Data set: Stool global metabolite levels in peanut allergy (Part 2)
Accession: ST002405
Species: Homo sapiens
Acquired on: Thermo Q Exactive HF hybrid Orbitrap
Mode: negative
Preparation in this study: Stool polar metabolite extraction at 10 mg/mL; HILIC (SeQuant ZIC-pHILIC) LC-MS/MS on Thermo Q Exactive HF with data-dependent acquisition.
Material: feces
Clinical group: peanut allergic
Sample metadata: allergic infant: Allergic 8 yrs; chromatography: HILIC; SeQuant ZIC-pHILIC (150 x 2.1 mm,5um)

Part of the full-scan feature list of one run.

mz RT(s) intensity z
222.0979 648 3.0e5 1
224.0562 648 9.9e4 -
159.0658 648 5.2e4 -
115.0392 648 5.1e4 -
142.9956 648 4.6e4 -
114.0266 648 4.5e4 -
205.0713 649 2.0e5 1
189.0764 649 1.6e5 -
201.0071 649 1.4e5 -
328.1249 649 6.6e4 -
128.0709 649 4.2e4 -
234.0985 649 4.1e4 -
291.1562 649 4.1e4 -
275.1248 651 2.2e5 1
207.0328 651 1.1e5 -
178.0716 651 1.1e5 -
377.1201 651 1.0e5 -
284.1253 651 7.6e4 -
257.0776 651 6.4e4 -
285.1135 651 6.0e4 -
284.1053 651 5.9e4 -
223.0456 651 4.9e4 -
509.1671 651 4.7e4 -
234.0979 651 4.0e4 -
343.0604 652 2.1e5 1
250.0931 652 1.7e5 -
144.0660 652 1.4e5 -
160.0610 652 1.3e5 -
179.0983 652 8.8e4 -
74.0236 652 6.9e4 -
128.0345 652 6.5e4 -
358.1355 652 5.8e4 -
233.0302 652 5.6e4 -
255.0507 652 5.4e4 -
158.9864 652 4.5e4 -
148.0432 652 4.2e4 -
113.0447 652 4.1e4 -
232.0823 654 1.3e5 -
191.0192 654 1.1e5 -
303.1251 654 9.2e4 -
115.0391 654 8.5e4 -
102.0550 654 7.9e4 -
123.9013 654 7.5e4 -
125.0236 654 7.0e4 -
199.0608 654 6.1e4 -
291.0721 654 4.8e4 -
306.1002 654 4.8e4 -
373.2092 654 4.3e4 -
129.0914 654 4.3e4 -
229.0354 654 4.3e4 -
231.0871 654 4.2e4 -
190.0351 654 4.1e4 -
123.0606 655 2.0e5 -
203.0556 655 2.0e5 -
118.0265 655 1.4e5 -
153.0181 655 1.0e5 -
231.0508 655 9.7e4 -
114.0269 655 8.1e4 -
129.0550 655 5.8e4 -
427.1261 655 5.8e4 -
196.0608 655 5.2e4 -
83.0126 655 4.1e4 -
207.0506 657 2.1e5 -
262.0931 657 1.5e5 -
96.9687 657 1.5e5 -
118.0273 657 9.1e4 -
153.0184 657 8.2e4 -
138.0189 657 6.6e4 -
117.0186 657 5.9e4 -
125.0348 657 4.9e4 -
430.1565 657 4.4e4 -
382.1352 657 4.3e4 -
200.0016 657 4.1e4 -
245.0665 658 1.4e5 -
343.1371 658 1.3e5 -
111.0191 658 1.3e5 -
280.1039 658 1.2e5 -
212.0561 658 1.2e5 -
118.0736 658 9.6e4 -
99.0441 659 9.6e4 -
135.0444 659 5.3e4 -
281.1255 659 4.3e4 -
187.0243 662 2.0e5 -
343.1366 662 1.5e5 -
130.0502 662 1.3e5 -
189.0625 662 1.2e5 -
217.0713 662 1.1e5 -
129.0551 662 7.8e4 -
179.0112 662 7.7e4 -
261.0615 662 7.7e4 -
260.0233 662 5.6e4 -
187.0354 662 5.0e4 -
243.0985 662 4.7e4 -
95.9751 662 4.1e4 -
262.0389 664 1.4e5 -
89.0383 664 9.9e4 -
213.0401 664 8.0e4 -
310.1145 664 5.0e4 -
117.0549 664 4.9e4 -
142.9956 665 4.3e4 -
88.0241 666 1.5e5 -
171.0293 666 9.9e4 -
193.0826 666 9.4e4 -
95.9791 666 7.3e4 -
277.0564 666 7.3e4 -
182.0453 666 5.2e4 -
99.0072 666 5.2e4 -
274.1772 666 4.9e4 -
202.0828 666 4.8e4 -
274.0933 666 4.3e4 -
102.0268 666 4.3e4 -
98.9659 666 4.2e4 -
203.0669 666 4.1e4 -
90.0268 667 1.2e5 -
89.0387 667 1.0e5 -
311.1095 667 7.4e4 -
138.0190 667 5.5e4 -
357.1234 667 5.3e4 -
131.0454 667 4.6e4 -
229.0827 669 1.5e5 -
248.0773 669 1.3e5 -
242.0128 669 6.1e4 -
123.0607 669 4.3e4 -
204.0329 669 4.3e4 -
125.0348 669 4.1e4 -
192.9871 670 1.0e5 -
373.0985 670 8.2e4 -
490.2040 670 8.0e4 -
131.0707 670 7.5e4 -
164.9810 670 7.3e4 -
117.0184 670 6.3e4 -
160.0611 670 6.2e4 -
165.0577 670 6.1e4 -
103.9980 670 5.6e4 -
122.0237 670 4.8e4 -
340.1249 670 4.6e4 -
259.1303 670 4.5e4 -
303.0720 670 4.4e4 -
386.1305 670 4.0e4 -
115.0756 672 1.3e5 -
89.0078 672 1.1e5 -
457.1368 672 8.5e4 -
332.0834 672 6.0e4 -
176.0637 672 5.8e4 -
131.0454 672 5.6e4 -
313.1147 672 5.3e4 -
353.1087 672 4.5e4 -
176.0711 672 4.0e4 -
253.0563 673 2.4e5 1
269.0878 673 2.0e5 -
245.0123 673 1.6e5 -
90.0266 673 1.5e5 -
162.0483 673 1.5e5 -
114.0269 673 1.1e5 -
206.0666 673 1.1e5 -
125.0237 673 8.9e4 -
269.1143 673 8.2e4 -
245.1143 673 8.0e4 -
325.1140 673 7.3e4 -
185.0452 673 5.4e4 -
128.0346 673 5.4e4 -
156.0659 673 5.2e4 -
366.1084 674 2.7e5 -
367.0815 674 2.3e5 1
179.0994 674 1.3e5 -
245.0276 674 1.3e5 -
89.0387 674 1.2e5 -
381.0844 674 1.1e5 -
285.0726 674 7.0e4 -
277.0928 674 6.7e4 -
244.0822 674 6.4e4 -
302.1357 674 6.0e4 -
113.0454 674 5.5e4 -
83.0127 674 5.5e4 -
188.0922 674 4.9e4 -
203.0169 674 4.2e4 -
283.0297 674 4.0e4 -
326.1090 675 1.8e5 -
185.0021 675 1.6e5 -
547.1694 675 1.2e5 -
171.0294 675 1.0e5 -
72.9919 675 1.0e5 -
415.1723 675 9.5e4 -
92.0464 675 8.8e4 -
292.1037 675 7.9e4 -
247.0822 675 7.6e4 -
91.0391 675 7.6e4 -
437.1895 675 6.9e4 -
92.0206 675 6.3e4 -
211.0356 675 5.8e4 -
177.0593 675 5.7e4 -
247.0457 675 5.7e4 -
196.0538 675 5.7e4 -
100.0394 675 5.0e4 -
314.0882 675 4.7e4 -
343.1511 675 4.7e4 -
136.0397 675 4.1e4 -
272.0890 675 4.0e4 -
153.0163 677 1.7e5 -
89.0083 677 1.3e5 -
260.0775 677 1.3e5 -
147.0486 677 1.2e5 -
95.0128 677 1.1e5 -
115.0391 677 1.1e5 -
199.0245 677 7.3e4 -
309.0826 677 6.7e4 -
275.0233 677 6.1e4 -
99.0075 677 5.8e4 -
355.1246 677 4.6e4 -
221.0778 677 4.6e4 -
275.0887 677 4.5e4 -
216.0358 677 4.3e4 -
264.1087 677 4.2e4 -
198.0404 677 4.1e4 -
248.0233 677 4.1e4 -
85.0284 678 2.8e5 -
225.0613 678 2.6e5 -
381.1015 678 1.9e5 -
161.0079 678 8.8e4 -
357.1039 678 8.8e4 -
129.0546 678 8.2e4 -
269.0669 678 7.7e4 -
164.0711 678 6.2e4 -
117.0185 678 6.1e4 -
232.0283 678 5.8e4 -
307.0671 678 5.5e4 -
247.0645 678 5.2e4 -
142.0502 678 4.7e4 -
412.1462 678 4.5e4 -
112.0395 678 4.2e4 -
226.0564 678 4.0e4 -
226.0388 679 1.4e5 -
186.0515 679 9.9e4 -
125.0237 679 9.8e4 -
233.1029 679 9.3e4 -
75.0076 679 9.3e4 -
190.0173 679 8.3e4 -
300.1207 679 6.3e4 -
323.0619 679 6.2e4 -
103.0391 679 5.3e4 -
126.0553 679 4.7e4 -
331.1511 679 4.3e4 -
230.0666 681 2.8e5 1
201.0373 681 2.0e5 -
188.1033 681 1.9e5 -
99.0442 681 7.9e4 -
170.0454 681 7.6e4 -
102.0551 681 7.5e4 -
413.1301 681 6.9e4 -
321.0807 681 6.8e4 -
384.1150 681 5.7e4 -
299.0984 681 5.4e4 -
222.0439 681 5.4e4 -
266.0884 681 5.3e4 -
499.1311 681 4.9e4 -
237.1241 681 4.9e4 -
325.0774 681 4.7e4 -
206.9964 681 4.3e4 -
105.9349 681 4.2e4 -
339.0931 682 2.3e5 -
241.0352 682 1.8e5 -
128.0345 682 1.4e5 -
115.0755 682 1.2e5 -
288.1202 682 1.1e5 -
275.1249 682 8.5e4 -
161.0807 682 5.9e4 -
251.0673 682 5.6e4 -
157.0500 682 5.3e4 -
335.1459 682 4.8e4 -
114.0552 684 1.4e5 -
121.0286 684 1.3e5 -
161.0086 684 7.7e4 -
436.1126 684 6.6e4 -
155.0343 684 5.0e4 -
183.0294 684 4.5e4 -
325.1252 686 2.1e5 -
188.0100 686 1.7e5 -
267.0988 686 8.4e4 -
332.0835 686 4.8e4 -
111.0191 687 1.2e5 -
204.0872 687 7.2e4 -
129.0550 687 7.0e4 -
123.9011 687 5.9e4 -
226.0353 687 5.4e4 -
368.1195 687 5.4e4 -
99.0441 687 5.2e4 -
180.0297 687 5.2e4 -
209.0451 687 4.6e4 -
466.1234 687 4.2e4 -
72.0205 687 4.1e4 -
144.0659 688 2.8e5 -
93.0335 688 2.0e5 -
367.1719 688 1.6e5 1
143.1072 688 1.5e5 -
188.1022 688 1.5e5 -
166.0537 688 1.1e5 -
165.0401 688 4.4e4 -
138.0190 688 4.3e4 -
175.0244 690 2.5e5 -
374.0940 690 8.1e4 -
178.0717 690 7.3e4 -
91.0390 690 5.7e4 -
74.9926 690 5.1e4 -
404.1047 690 5.0e4 -
144.0772 690 4.5e4 -
89.0388 691 5.4e4 -
287.1499 691 4.6e4 -
217.0825 691 4.4e4 -
223.1083 693 1.6e5 -
153.0549 693 4.3e4 -
326.1090 694 2.1e5 1
276.0724 694 1.5e5 -
211.0242 694 1.2e5 -
265.0828 694 1.1e5 -
177.0817 694 7.2e4 -
187.0358 694 5.6e4 -
98.9658 694 5.0e4 -
199.0720 694 4.7e4 -
227.0557 696 7.1e4 -
94.9966 696 6.4e4 -
355.0882 696 5.3e4 -
256.0937 696 5.0e4 -
232.0460 697 8.6e4 -
117.0185 697 8.1e4 -
74.9926 697 5.0e4 -
146.0234 697 4.4e4 -
125.0237 697 4.3e4 -
219.0507 699 1.3e5 -
176.9975 699 8.5e4 -
348.0912 699 6.5e4 -
111.9877 699 6.3e4 -
329.0875 699 5.6e4 -
131.0705 699 5.3e4 -
132.0374 699 4.8e4 -
373.1619 699 4.2e4 -
92.0207 699 4.1e4 -
234.0617 700 2.2e5 -
220.1784 700 1.5e5 -
95.9791 700 1.3e5 -
270.0618 700 1.1e5 -
201.0400 700 1.1e5 -
229.0351 700 1.1e5 -
381.0802 700 1.1e5 -
242.0667 700 1.1e5 -
76.9688 700 9.4e4 -
223.0455 700 9.3e4 -
129.0550 700 8.8e4 -
216.0588 700 8.6e4 -
215.0669 700 6.6e4 -
117.0549 700 5.9e4 -
89.0428 700 5.2e4 -
129.0378 700 4.9e4 -
124.0396 700 4.8e4 -
151.0392 700 4.6e4 -
205.0169 700 4.5e4 -
107.8776 700 4.3e4 -
299.1359 700 4.1e4 -
188.9619 702 2.3e5 -
271.0572 702 1.6e5 -
259.0822 702 1.3e5 -
416.1405 702 1.2e5 -
94.9626 702 7.1e4 -
96.9764 702 7.1e4 -
266.9398 702 6.4e4 -
305.1357 702 6.2e4 -
91.0390 702 5.3e4 -
299.9947 702 5.2e4 -
132.9665 702 4.3e4 -
411.0914 702 4.1e4 -
125.0232 702 4.1e4 -
281.2486 702 4.0e4 -
423.0907 703 2.9e5 -
115.0756 703 1.6e5 -
174.0599 703 9.2e4 -
282.9442 703 8.1e4 -
94.9960 703 7.6e4 -
196.0245 703 7.0e4 -
103.9980 703 6.6e4 -
125.0349 703 5.1e4 -
208.0200 703 4.4e4 -
107.8798 703 4.1e4 -
158.0812 703 4.1e4 -
173.0926 704 2.4e5 -
280.0205 704 2.1e5 -
293.0987 704 2.0e5 -
130.0502 704 1.7e5 -
223.0278 704 1.2e5 -
276.1086 704 8.8e4 -
245.0778 704 7.4e4 -
317.1352 704 5.8e4 -
246.0980 704 4.3e4 -
147.0423 706 2.1e5 -
241.0464 706 1.9e5 -
148.0607 706 1.6e5 -
146.4648 706 9.3e4 -
280.1036 706 8.9e4 -
273.0615 706 8.0e4 -
115.0390 706 8.0e4 -
76.9690 706 7.8e4 -
349.1617 706 7.0e4 -
